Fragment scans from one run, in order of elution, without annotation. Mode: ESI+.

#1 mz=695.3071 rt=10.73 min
571.4844; 62 / 572.4788; 38 / 573.4928; 100 / 574.5015; 31 / 575.2673; 85 / 576.2686; 35 / 650.3043; 33 / 691.5361; 37 / 692.5269; 53 / 695.3031; 59

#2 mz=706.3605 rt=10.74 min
503.2743; 11 / 531.2672; 17 / 546.2869; 36 / 618.3071; 13 / 632.3265; 16 / 633.3282; 8 / 647.3478; 100 / 648.3472; 32 / 703.3074; 8 / 706.3570; 84

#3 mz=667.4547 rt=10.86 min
333.2048; 19 / 334.2055; 4 / 335.2581; 3 / 389.2314; 4 / 390.2337; 3 / 664.4312; 4 / 664.9406; 4 / 665.4307; 3 / 665.4962; 5 / 667.4553; 100

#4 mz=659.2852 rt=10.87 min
179.1093; 17 / 203.1763; 16 / 213.1142; 26 / 335.1288; 23 / 401.1847; 18 / 404.1821; 16 / 627.2773; 18 / 639.4605; 23 / 657.3444; 21 / 659.2860; 100

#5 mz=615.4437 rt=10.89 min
145.0977; 6 / 163.0763; 5 / 335.2653; 5 / 337.1950; 7 / 597.6298; 5 / 612.4754; 6 / 613.3189; 6 / 613.3644; 7 / 613.4741; 6 / 615.4390; 100

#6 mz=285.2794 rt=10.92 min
83.0390; 7 / 89.0588; 9 / 95.0825; 11 / 97.0656; 6 / 97.1033; 20 / 103.0746; 10 / 185.1592; 8 / 187.1689; 8 / 192.8740; 12 / 285.2808; 100

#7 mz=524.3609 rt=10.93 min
81.0324; 2 / 177.1153; 2 / 214.1570; 2 / 265.0808; 3 / 311.2933; 2 / 447.2914; 2 / 451.2000; 2 / 521.3965; 3 / 522.5924; 2 / 524.3616; 100

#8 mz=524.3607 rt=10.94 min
95.0873; 3 / 173.1532; 4 / 210.0822; 3 / 243.1757; 4 / 251.1338; 3 / 311.3009; 3 / 389.2012; 3 / 495.3410; 3 / 522.3804; 3 / 524.3632; 100

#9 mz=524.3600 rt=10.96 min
221.1075; 4 / 265.0823; 11 / 267.1036; 5 / 281.0832; 5 / 442.4327; 4 / 481.3735; 4 / 521.2857; 5 / 521.8635; 4 / 522.5963; 7 / 524.3640; 100

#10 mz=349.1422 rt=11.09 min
81.0689; 9 / 83.0854; 10 / 85.0636; 11 / 166.9972; 8 / 251.1247; 12 / 261.2207; 10 / 324.1617; 8 / 347.2033; 18 / 347.3656; 9 / 349.1464; 100

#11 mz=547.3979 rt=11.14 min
173.1528; 3 / 195.1096; 3 / 303.2085; 3 / 403.3066; 3 / 421.3260; 43 / 422.3316; 19 / 491.2697; 3 / 545.3940; 8 / 545.4633; 4 / 547.3980; 100

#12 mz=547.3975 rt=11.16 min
107.0924; 6 / 151.0774; 6 / 421.3289; 60 / 422.3274; 6 / 422.3541; 5 / 423.3333; 6 / 447.3826; 5 / 515.3932; 5 / 545.2464; 5 / 547.3968; 100

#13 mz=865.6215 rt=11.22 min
402.1830; 4 / 489.1596; 3 / 517.7810; 2 / 600.2237; 3 / 617.2075; 4 / 621.3010; 4 / 622.3069; 3 / 643.2944; 5 / 863.5302; 3 / 865.6222; 100

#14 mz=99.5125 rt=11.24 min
78.9877; 24 / 79.9965; 15 / 83.9971; 21 / 88.0036; 13 / 89.0012; 19 / 93.0567; 10 / 97.0096; 100

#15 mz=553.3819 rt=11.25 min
123.0378; 3 / 173.1556; 2 / 175.1479; 2 / 199.1514; 2 / 298.3452; 3 / 505.3723; 2 / 550.6266; 10 / 550.8757; 3 / 551.6362; 6 / 553.3819; 100

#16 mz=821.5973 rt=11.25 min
343.1701; 3 / 480.3543; 3 / 483.3456; 11 / 484.3472; 6 / 485.3623; 22 / 486.3662; 6 / 487.3740; 3 / 757.1609; 2 / 819.5679; 3 / 821.5995; 100

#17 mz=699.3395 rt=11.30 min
183.0431; 20 / 360.3224; 24 / 551.2688; 19 / 573.4852; 100 / 574.4880; 79 / 625.3024; 21 / 627.3129; 19 / 653.2990; 40 / 655.3523; 20 / 699.3447; 34

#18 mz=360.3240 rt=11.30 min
163.1530; 9 / 165.1685; 8 / 191.1747; 11 / 228.0098; 8 / 246.1508; 12 / 259.1780; 9 / 283.2578; 8 / 300.1762; 7 / 343.0128; 7 / 360.3274; 100

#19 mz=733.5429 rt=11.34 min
115.0748; 4 / 137.0572; 4 / 139.0871; 5 / 223.1362; 4 / 251.1209; 4 / 372.6519; 4 / 379.2607; 4 / 470.2150; 4 / 711.0295; 4 / 733.5424; 100

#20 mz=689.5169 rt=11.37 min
229.0846; 2 / 295.1338; 2 / 329.1644; 3 / 375.3259; 2 / 667.8080; 2 / 686.5399; 2 / 687.0024; 2 / 687.4816; 3 / 687.5267; 3 / 689.5189; 100

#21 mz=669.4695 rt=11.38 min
112.0756; 4 / 333.2020; 14 / 334.2129; 4 / 335.2263; 5 / 349.1386; 5 / 389.2252; 9 / 411.1065; 4 / 413.2672; 5 / 667.4597; 7 / 669.4686; 100

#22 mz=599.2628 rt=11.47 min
121.0989; 6 / 135.1154; 6 / 149.1345; 5 / 183.0469; 5 / 224.1282; 5 / 224.1528; 5 / 499.2546; 5 / 596.5977; 19 / 597.4937; 16 / 599.2658; 100

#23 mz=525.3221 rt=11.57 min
123.0406; 2 / 163.1072; 1 / 183.0405; 2 / 265.0858; 1 / 270.3265; 2 / 397.3687; 2 / 485.3574; 3 / 522.5944; 1 / 523.3668; 2 / 525.3223; 100

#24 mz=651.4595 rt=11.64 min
299.1963; 4 / 317.2105; 13 / 327.1553; 10 / 335.2567; 7 / 373.2415; 11 / 445.3781; 4 / 648.4771; 4 / 649.3088; 6 / 649.4415; 9 / 651.4648; 100

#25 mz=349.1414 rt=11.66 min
83.0863; 8 / 85.0254; 10 / 95.0858; 9 / 123.0414; 11 / 179.1445; 13 / 245.0790; 13 / 269.0262; 13 / 273.0678; 10 / 335.8388; 10 / 349.1447; 100

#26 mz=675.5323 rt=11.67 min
137.0600; 7 / 277.1785; 6 / 335.2568; 7 / 349.1456; 6 / 611.4312; 9 / 657.4671; 5 / 672.4967; 10 / 673.4457; 6 / 673.5139; 11 / 675.5314; 100

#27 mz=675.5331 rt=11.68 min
125.0585; 4 / 205.0756; 4 / 213.1053; 3 / 327.1795; 3 / 336.2540; 3 / 349.1391; 5 / 657.5138; 4 / 672.4821; 3 / 673.5015; 14 / 675.5338; 100

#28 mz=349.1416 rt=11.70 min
80.9419; 74 / 81.0705; 74 / 85.1013; 68 / 90.9749; 80 / 123.0820; 98 / 133.1022; 90 / 161.9945; 70 / 179.1393; 72 / 329.3251; 76 / 347.2185; 100

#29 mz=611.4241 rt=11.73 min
115.1109; 2 / 123.0409; 1 / 173.1526; 1 / 214.1550; 2 / 243.1777; 3 / 272.1920; 2 / 301.0682; 2 / 350.1477; 1 / 609.4059; 1 / 611.4244; 100

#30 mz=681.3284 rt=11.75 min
479.3538; 8 / 503.2432; 43 / 504.2444; 13 / 549.2888; 35 / 550.2953; 12 / 593.2776; 38 / 594.2857; 21 / 636.2863; 14 / 679.5150; 12 / 681.3276; 100

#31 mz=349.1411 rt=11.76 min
108.0869; 7 / 175.0308; 9 / 195.0410; 6 / 211.0854; 8 / 243.0612; 9 / 275.1971; 9 / 293.1423; 8 / 293.2157; 8 / 347.2420; 13 / 349.1418; 100

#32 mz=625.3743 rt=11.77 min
83.0874; 6 / 167.1444; 5 / 335.2582; 9 / 497.4196; 48 / 498.4235; 9 / 609.4632; 6 / 622.0254; 10 / 622.3046; 10 / 623.4044; 5 / 625.3765; 100

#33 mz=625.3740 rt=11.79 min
210.0860; 6 / 313.2727; 9 / 434.2342; 5 / 497.3713; 6 / 497.4200; 53 / 498.4228; 23 / 622.0283; 8 / 622.3088; 11 / 623.3060; 6 / 625.3748; 100

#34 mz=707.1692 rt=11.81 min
95.0859; 8 / 177.0875; 8 / 225.0628; 7 / 226.0500; 7 / 339.1381; 8 / 373.1043; 7 / 443.1953; 7 / 703.5213; 7 / 705.4800; 9 / 707.1710; 100

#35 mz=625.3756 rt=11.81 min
149.1351; 8 / 259.1887; 6 / 313.2706; 6 / 421.2621; 8 / 497.4239; 79 / 498.4248; 38 / 622.3019; 13 / 623.3148; 6 / 623.3633; 7 / 625.3737; 100

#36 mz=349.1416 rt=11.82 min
100.0741; 12 / 112.0890; 12 / 172.1090; 9 / 181.0091; 11 / 206.9913; 11 / 235.1322; 10 / 249.1312; 12 / 294.2121; 13 / 347.2625; 10 / 349.1446; 100

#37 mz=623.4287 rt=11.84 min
183.0423; 11 / 241.1852; 13 / 461.2295; 18 / 476.2370; 12 / 497.4221; 100 / 498.4202; 27 / 499.4236; 13 / 533.2506; 15 / 621.3089; 94 / 621.4553; 14

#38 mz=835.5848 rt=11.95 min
187.0369; 3 / 653.5203; 6 / 669.5219; 3 / 671.5389; 81 / 672.5399; 32 / 673.5433; 15 / 833.5588; 5 / 835.5856; 100

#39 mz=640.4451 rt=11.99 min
185.1367; 2 / 311.1017; 1 / 330.2405; 1 / 331.1938; 1 / 502.3479; 1 / 621.4015; 1 / 637.1887; 1 / 637.3749; 5 / 638.3760; 3 / 640.4451; 100

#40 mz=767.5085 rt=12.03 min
95.0844; 10 / 161.1339; 10 / 191.1074; 10 / 217.1205; 7 / 325.2077; 6 / 455.2360; 7 / 603.4579; 32 / 604.4673; 12 / 764.5723; 6 / 767.5082; 100

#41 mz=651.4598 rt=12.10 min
177.0889; 9 / 248.2442; 7 / 317.2054; 13 / 339.2997; 9 / 523.4337; 21 / 617.4736; 7 / 648.4221; 9 / 648.4722; 17 / 649.4382; 11 / 651.4619; 100

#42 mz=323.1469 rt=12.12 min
213.0543; 24 / 241.0508; 31 / 255.0641; 15 / 281.0824; 26 / 285.1094; 19 / 297.1163; 17 / 311.1341; 14 / 321.1290; 16 / 321.1696; 22 / 323.1468; 100

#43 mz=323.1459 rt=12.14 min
215.8954; 11 / 231.0633; 12 / 239.0701; 31 / 241.0542; 15 / 271.0940; 35 / 281.0760; 45 / 282.0821; 11 / 297.1159; 16 / 321.1583; 18 / 323.1483; 100

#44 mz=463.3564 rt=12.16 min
83.0851; 19 / 95.0841; 22 / 111.1165; 19 / 125.0546; 15 / 137.0587; 20 / 167.0700; 18 / 213.1295; 18 / 223.0582; 15 / 461.3542; 19 / 463.3540; 100

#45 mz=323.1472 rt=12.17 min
211.0844; 12 / 213.0540; 15 / 239.0702; 30 / 255.0616; 10 / 281.0820; 46 / 282.0841; 20 / 285.1161; 10 / 297.1116; 17 / 321.1299; 14 / 323.1463; 100

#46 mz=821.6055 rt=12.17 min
133.1065; 4 / 137.1314; 4 / 219.2119; 4 / 239.1272; 3 / 331.2737; 3 / 661.5294; 5 / 817.5286; 4 / 818.5674; 6 / 819.5923; 8 / 821.6049; 100

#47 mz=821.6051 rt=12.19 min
205.1567; 6 / 251.2456; 5 / 255.1220; 5 / 443.3159; 6 / 661.5350; 11 / 671.5446; 8 / 817.5863; 5 / 819.5345; 13 / 819.5947; 28 / 821.6059; 100

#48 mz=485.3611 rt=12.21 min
115.0761; 4 / 189.0565; 5 / 195.1073; 4 / 265.1014; 6 / 285.2075; 5 / 313.2715; 5 / 441.3362; 12 / 483.2571; 9 / 483.2941; 10 / 485.3624; 100

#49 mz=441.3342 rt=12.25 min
83.0862; 26 / 137.0593; 20 / 175.0342; 23 / 193.0842; 20 / 195.1407; 26 / 295.1578; 19 / 309.1310; 24 / 439.2061; 23 / 439.2290; 27 / 441.3302; 100

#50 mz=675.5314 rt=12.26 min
350.1448; 6 / 479.3419; 6 / 479.3655; 6 / 549.4964; 6 / 552.4968; 9 / 657.5203; 14 / 658.5203; 6 / 672.5355; 9 / 673.5244; 21 / 675.5301; 100

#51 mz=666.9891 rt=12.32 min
115.1097; 97 / 117.0910; 86 / 123.0397; 97 / 139.0742; 65 / 173.1536; 76 / 185.1327; 100 / 253.1039; 59 / 272.7020; 63 / 411.1067; 63 / 563.3822; 60

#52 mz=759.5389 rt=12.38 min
137.0569; 53 / 263.2393; 28 / 313.2717; 32 / 629.4383; 50 / 630.4487; 44 / 631.4376; 31 / 756.4551; 100 / 757.5350; 39 / 757.5865; 36 / 759.5453; 48

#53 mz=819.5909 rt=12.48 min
203.1720; 1 / 218.1981; 1 / 651.3993; 1 / 783.5845; 1 / 801.5889; 2 / 803.6002; 2 / 815.5601; 2 / 816.0515; 3 / 817.5916; 2 / 819.5909; 100

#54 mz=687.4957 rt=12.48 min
81.0309; 64 / 115.1105; 81 / 117.0901; 65 / 173.1544; 85 / 185.1346; 60 / 214.1554; 72 / 243.1745; 29 / 332.2697; 26 / 685.4343; 36 / 685.5526; 100

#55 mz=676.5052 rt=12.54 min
115.1111; 100 / 117.0915; 77 / 173.1199; 22 / 173.1576; 16 / 175.1317; 59 / 479.3526; 22 / 552.5137; 33 / 673.5066; 33 / 674.4988; 23 / 674.5382; 25

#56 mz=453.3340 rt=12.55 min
123.0414; 4 / 137.1354; 4 / 187.0371; 61 / 188.0390; 10 / 209.0775; 4 / 221.1006; 3 / 267.1253; 3 / 307.2822; 3 / 325.1701; 4 / 453.3342; 100

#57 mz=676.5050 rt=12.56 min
115.1135; 69 / 117.0908; 100 / 173.1553; 33 / 175.1302; 21 / 233.1737; 34 / 349.2594; 14 / 550.5315; 18 / 552.4951; 33 / 673.5168; 17 / 673.5494; 15

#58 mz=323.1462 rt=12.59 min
123.0450; 14 / 211.0731; 16 / 239.0686; 19 / 253.0837; 17 / 281.0770; 67 / 285.1109; 23 / 297.1122; 14 / 321.1278; 21 / 321.1682; 18 / 323.1483; 100

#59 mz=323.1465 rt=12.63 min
193.0853; 18 / 213.0555; 20 / 239.0724; 15 / 253.0892; 15 / 255.0611; 14 / 281.0797; 45 / 285.1149; 14 / 311.1300; 19 / 321.2388; 12 / 323.1512; 100

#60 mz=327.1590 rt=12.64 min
225.0903; 6 / 229.0466; 5 / 239.0702; 21 / 253.0852; 5 / 255.0648; 5 / 259.0959; 6 / 271.0968; 18 / 285.1109; 14 / 297.1125; 18 / 327.1606; 100

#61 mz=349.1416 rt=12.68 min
125.0595; 7 / 182.0969; 8 / 207.1364; 10 / 231.0961; 7 / 249.1459; 8 / 293.1383; 11 / 347.1293; 11 / 347.1962; 7 / 347.2523; 9 / 349.1432; 100

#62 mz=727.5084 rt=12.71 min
115.1109; 2 / 598.4968; 4 / 599.5054; 12 / 600.5121; 4 / 601.5153; 3 / 685.4404; 3 / 707.5182; 3 / 724.4968; 5 / 725.5294; 13 / 727.5073; 100

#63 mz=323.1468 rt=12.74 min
201.0540; 7 / 213.0535; 9 / 239.0708; 29 / 241.0529; 11 / 255.0607; 14 / 265.1091; 8 / 281.0786; 30 / 297.1086; 10 / 321.1671; 11 / 323.1433; 100

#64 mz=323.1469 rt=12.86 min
157.0658; 9 / 185.0583; 10 / 239.0690; 23 / 253.0854; 10 / 255.0661; 13 / 261.8909; 11 / 271.0995; 9 / 281.0788; 17 / 297.1119; 19 / 323.1461; 100

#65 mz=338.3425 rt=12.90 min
97.1015; 15 / 121.0988; 18 / 128.1026; 15 / 141.0561; 14 / 209.0760; 20 / 223.2043; 17 / 235.1041; 17 / 279.1234; 14 / 321.3144; 28 / 338.3438; 100

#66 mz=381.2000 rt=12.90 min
123.0431; 10 / 137.0574; 9 / 209.0840; 11 / 245.0770; 14 / 257.0800; 30 / 293.1402; 8 / 313.1430; 100 / 314.1498; 9 / 379.1380; 7 / 379.1674; 7

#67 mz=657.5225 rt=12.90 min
159.1026; 6 / 165.0505; 6 / 209.0739; 7 / 217.0464; 7 / 277.1557; 6 / 333.2525; 6 / 554.9633; 6 / 655.2837; 7 / 655.4890; 10 / 657.5280; 100

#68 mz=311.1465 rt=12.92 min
141.0881; 15 / 169.0463; 16 / 181.0843; 31 / 235.1737; 16 / 253.1005; 17 / 257.0797; 30 / 257.2564; 15 / 309.1322; 44 / 309.1673; 54 / 311.1489; 100

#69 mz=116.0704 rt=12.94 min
115.7361; 2 / 115.9623; 13 / 116.0700; 100 / 116.4595; 3

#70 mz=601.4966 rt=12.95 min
121.0989; 6 / 253.0991; 5 / 297.1260; 6 / 599.2811; 10 / 599.3088; 10 / 599.3417; 11 / 599.4431; 5 / 599.4904; 17 / 599.5393; 19 / 601.4971; 100

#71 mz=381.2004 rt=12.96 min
121.0601; 10 / 211.0867; 12 / 215.0315; 10 / 257.0818; 29 / 271.0939; 14 / 297.1108; 13 / 313.1445; 100 / 314.1473; 35 / 379.1739; 44 / 379.2016; 26

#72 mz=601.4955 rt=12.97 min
121.1085; 6 / 123.0434; 6 / 237.1117; 6 / 251.1266; 7 / 295.1978; 5 / 599.2799; 11 / 599.3508; 6 / 599.4904; 6 / 599.5663; 6 / 601.4930; 100

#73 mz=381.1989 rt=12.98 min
123.0445; 19 / 177.0846; 11 / 203.0320; 11 / 237.1065; 14 / 246.0837; 11 / 257.0764; 18 / 259.0903; 18 / 313.1451; 100 / 314.1469; 30 / 379.1678; 27

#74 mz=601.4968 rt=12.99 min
193.0859; 9 / 235.1333; 8 / 239.0790; 11 / 283.1204; 11 / 341.1605; 10 / 381.2278; 7 / 599.2950; 13 / 599.3260; 11 / 599.5034; 18 / 601.5006; 100

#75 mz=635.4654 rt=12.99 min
197.0771; 27 / 355.3176; 24 / 561.2845; 24 / 575.2535; 19 / 632.5557; 20 / 633.1182; 17 / 633.2953; 19 / 633.4706; 23 / 633.5424; 27 / 635.4640; 100

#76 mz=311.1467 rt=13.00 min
121.0600; 25 / 137.0589; 67 / 181.0813; 47 / 193.0827; 25 / 194.0867; 24 / 228.0372; 33 / 257.0823; 29 / 309.1281; 51 / 309.1656; 41 / 311.1421; 100

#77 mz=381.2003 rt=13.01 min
121.0653; 8 / 177.0864; 7 / 191.1010; 8 / 209.0806; 7 / 215.0340; 21 / 257.0799; 17 / 271.0983; 13 / 313.1435; 100 / 314.1429; 15 / 315.1467; 9

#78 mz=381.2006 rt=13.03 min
95.0470; 8 / 123.0418; 7 / 197.0807; 10 / 209.0782; 9 / 257.0845; 12 / 258.0867; 9 / 271.0970; 24 / 313.1438; 100 / 315.1487; 6 / 379.1535; 6

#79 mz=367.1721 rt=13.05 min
123.0422; 24 / 137.0588; 31 / 153.0202; 13 / 209.0777; 23 / 223.0924; 25 / 237.1206; 16 / 251.1211; 13 / 365.1506; 37 / 365.1938; 35 / 367.1674; 100

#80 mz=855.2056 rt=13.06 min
223.0656; 9 / 281.0520; 8 / 299.0634; 8 / 355.0675; 13 / 356.0716; 13 / 357.0735; 9 / 371.0995; 20 / 372.1020; 12 / 445.1220; 9 / 855.2068; 100

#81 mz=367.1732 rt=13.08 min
123.0387; 48 / 137.0600; 17 / 179.0723; 16 / 189.1139; 19 / 209.0793; 17 / 237.1062; 34 / 365.1030; 23 / 365.1542; 54 / 365.1927; 67 / 367.1685; 100

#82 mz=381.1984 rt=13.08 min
171.0826; 16 / 209.0796; 20 / 229.0866; 17 / 251.1244; 12 / 257.0782; 17 / 271.0976; 30 / 313.1419; 100 / 314.1472; 14 / 379.1880; 24 / 379.2323; 14

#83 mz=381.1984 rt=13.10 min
80.9473; 10 / 191.0709; 10 / 201.0607; 10 / 257.0793; 22 / 271.0936; 20 / 291.1540; 11 / 313.1420; 100 / 314.1466; 17 / 379.1722; 23 / 379.2123; 17

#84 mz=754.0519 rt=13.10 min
117.0912; 46 / 123.0391; 50 / 185.1371; 100 / 272.1916; 78 / 322.1620; 47 / 337.1669; 79 / 531.4038; 48 / 750.5045; 62 / 751.5223; 79 / 751.5964; 49

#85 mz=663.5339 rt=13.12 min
179.1452; 30 / 195.0621; 18 / 331.2637; 41 / 463.3572; 100 / 464.3596; 26 / 607.3903; 17 / 660.5309; 16 / 661.4736; 64 / 661.5455; 100 / 663.5372; 98

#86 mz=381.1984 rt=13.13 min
123.0407; 26 / 214.0641; 13 / 229.0883; 18 / 237.1154; 13 / 257.0832; 22 / 271.0970; 35 / 272.0999; 14 / 313.1432; 100 / 314.1515; 17 / 379.1735; 30

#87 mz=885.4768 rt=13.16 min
123.0383; 3 / 198.9691; 3 / 270.9893; 7 / 329.0270; 9 / 605.2326; 23 / 606.2422; 8 / 607.2491; 19 / 608.2474; 7 / 609.2522; 4 / 885.4769; 100

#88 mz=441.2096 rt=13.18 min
123.0308; 30 / 123.0418; 26 / 125.0214; 29 / 137.0606; 34 / 197.0803; 68 / 254.1147; 23 / 311.1519; 33 / 439.1864; 55 / 439.2359; 100 / 441.2098; 88

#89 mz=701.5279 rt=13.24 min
83.0896; 8 / 421.2805; 9 / 573.4930; 21 / 575.5030; 67 / 576.5052; 42 / 577.5060; 8 / 683.5222; 34 / 684.5275; 21 / 699.5423; 9 / 701.5371; 100

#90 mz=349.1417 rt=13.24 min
109.0640; 5 / 123.0760; 6 / 179.0648; 5 / 179.1440; 8 / 221.1165; 6 / 233.1095; 5 / 291.1201; 13 / 293.1403; 7 / 293.1826; 5 / 349.1440; 100

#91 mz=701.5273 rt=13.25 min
95.0850; 12 / 371.2591; 12 / 445.2856; 12 / 573.4817; 15 / 575.5040; 66 / 576.5098; 31 / 577.5152; 11 / 683.5208; 21 / 684.5180; 10 / 701.5318; 100

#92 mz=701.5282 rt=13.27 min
95.0845; 7 / 313.2707; 7 / 427.2914; 8 / 573.4839; 38 / 574.5057; 7 / 575.5012; 74 / 576.5032; 33 / 683.5233; 18 / 684.5229; 11 / 701.5325; 100

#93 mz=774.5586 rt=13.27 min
81.0300; 39 / 115.1110; 100 / 173.1540; 70 / 185.1342; 59 / 214.1537; 50 / 371.2409; 31 / 429.2827; 33 / 521.3026; 34 / 771.0253; 49 / 771.5114; 48

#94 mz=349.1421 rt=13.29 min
112.0540; 3 / 121.0628; 3 / 165.0601; 3 / 179.0665; 7 / 237.0994; 3 / 293.1285; 4 / 347.1626; 4 / 347.2224; 4 / 347.2553; 5 / 349.1429; 100

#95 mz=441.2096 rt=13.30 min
181.0880; 40 / 197.0813; 22 / 209.0803; 29 / 255.1133; 22 / 295.1474; 26 / 339.1684; 25 / 403.1814; 24 / 439.1879; 27 / 439.2304; 62 / 441.2101; 100

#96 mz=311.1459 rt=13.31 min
95.0491; 19 / 194.0850; 15 / 227.1208; 13 / 243.0738; 17 / 253.1440; 12 / 257.0765; 12 / 309.0948; 15 / 309.1299; 37 / 309.1713; 21 / 311.1481; 100

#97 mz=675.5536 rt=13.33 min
173.1602; 5 / 197.0814; 7 / 211.0978; 4 / 349.1465; 5 / 419.3088; 12 / 420.3185; 5 / 655.5174; 3 / 673.5286; 6 / 673.5652; 7 / 675.5566; 100

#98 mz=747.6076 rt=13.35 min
148.9948; 41 / 151.0753; 25 / 191.1067; 28 / 197.0810; 23 / 219.1412; 21 / 623.5164; 32 / 624.4980; 16 / 744.4633; 21 / 745.4772; 100 / 747.6057; 36

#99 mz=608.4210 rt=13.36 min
139.0725; 6 / 286.0473; 7 / 335.1412; 5 / 349.1426; 16 / 417.2070; 6 / 447.2143; 8 / 605.4083; 9 / 605.4943; 5 / 605.5571; 7 / 608.4210; 100

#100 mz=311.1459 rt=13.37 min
123.0400; 42 / 138.0753; 12 / 193.0835; 22 / 207.1026; 13 / 229.0524; 18 / 283.1046; 18 / 308.7285; 14 / 309.1284; 74 / 309.1641; 18 / 311.1413; 100

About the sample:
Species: Citrus sinensis
Acquired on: maXis 4G
Preparation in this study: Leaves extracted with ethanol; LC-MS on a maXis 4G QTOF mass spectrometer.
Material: leaf
Extract: ethanol
Method: maXis 4G LC-MS
Project: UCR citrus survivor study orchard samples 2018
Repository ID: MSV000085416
